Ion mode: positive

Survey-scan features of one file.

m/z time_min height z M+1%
562.529 16.91 5.5e1 - -
158.963 16.91 4.7e1 - -
663.652 16.91 3.9e1 - -
526.529 16.91 3.9e1 - -
661.634 16.91 3.8e1 - -
643.585 16.91 3.7e1 - -
600.544 16.91 3.3e1 - -
625.660 16.91 2.4e1 - -
639.557 16.91 2.4e1 - -
182.194 16.91 2.0e1 - -
571.485 16.91 2.0e1 - -
552.543 16.92 6.1e1 - -
674.635 16.92 5.2e1 - -
658.623 16.92 5.1e1 - -
565.535 16.92 4.6e1 - -
694.700 16.92 4.0e1 - -
631.580 16.92 4.0e1 - -
577.539 16.92 3.8e1 - -
720.710 16.92 3.8e1 1 63
671.614 16.92 3.3e1 - -
586.531 16.92 2.8e1 - -
583.604 16.92 2.4e1 - -
731.731 16.92 2.1e1 - -
638.636 16.93 6.5e1 - -
538.529 16.93 5.7e1 - -
692.694 16.93 4.7e1 - -
560.513 16.93 4.4e1 - -
714.697 16.93 3.4e1 - -
627.532 16.93 2.3e1 - -
186.150 16.93 2.2e1 - -
226.955 16.94 6.0e1 - -
591.557 16.94 4.2e1 - -
567.563 16.94 4.0e1 - -
579.563 16.94 3.8e1 - -
563.526 16.94 3.1e1 - -
703.672 16.94 2.9e1 - -
611.626 16.94 2.6e1 - -
399.301 16.94 2.5e1 - -
535.494 16.94 2.1e1 - -
529.426 16.94 2.0e1 - -
663.461 16.94 1.9e1 - -
704.703 16.95 3.6e1 - -
525.509 16.95 2.7e1 - -
558.488 16.95 2.4e1 - -
575.404 16.95 1.9e1 - -
653.560 16.95 1.9e1 - -
664.664 16.96 3.8e1 - -
657.596 16.96 3.4e1 - -
952.601 16.96 2.9e1 - -
520.473 16.96 2.1e1 - -
546.498 16.96 2.1e1 - -
678.318 16.98 7.9e1 - -
254.249 16.98 7.1e1 - -
1274.909 16.98 5.3e1 - -
267.176 16.98 5.1e1 - -
390.296 16.98 4.4e1 - -
336.327 16.98 3.3e1 - -
342.419 16.99 7.8e1 - -
193.159 16.99 6.1e1 - -
198.188 16.99 4.6e1 - -
211.170 16.99 3.9e1 - -
209.161 16.99 3.0e1 - -
821.535 16.99 3.0e1 - -
296.294 16.99 2.8e1 - -
422.296 16.99 2.7e1 - -
1127.487 16.99 2.3e1 - -
376.318 17.00 8.0e1 - -
392.311 17.00 7.3e1 - -
613.492 17.00 7.3e1 - -
282.278 17.00 6.8e1 - -
268.264 17.00 6.0e1 - -
240.233 17.00 5.7e1 - -
212.200 17.00 5.5e1 - -
431.322 17.00 4.3e1 - -
975.545 17.00 3.3e1 1 55
184.170 17.00 3.1e1 - -
175.150 17.01 4.6e1 - -
249.171 17.01 3.5e1 - -
191.143 17.01 2.3e1 - -
593.400 17.01 4.4e1 - -
221.175 17.01 3.2e1 - -
627.550 17.01 3.1e1 - -
681.595 17.01 2.8e1 - -
173.134 17.01 2.2e1 - -
700.670 17.02 4.2e1 - -
704.691 17.02 3.2e1 - -
611.625 17.02 2.6e1 - -
414.266 17.02 2.1e1 - -
1029.575 17.02 1.9e1 - -
642.582 17.03 4.6e1 - -
956.578 17.03 3.0e1 - -
391.287 17.03 2.7e1 - -
562.521 17.04 5.2e1 - -
854.457 17.04 3.3e1 - -
915.453 17.04 2.6e1 - -
935.519 17.04 2.3e1 - -
545.478 17.04 2.2e1 - -
413.268 17.05 7.6e1 - -
1027.556 17.05 5.8e1 1 75
692.695 17.05 5.4e1 - -
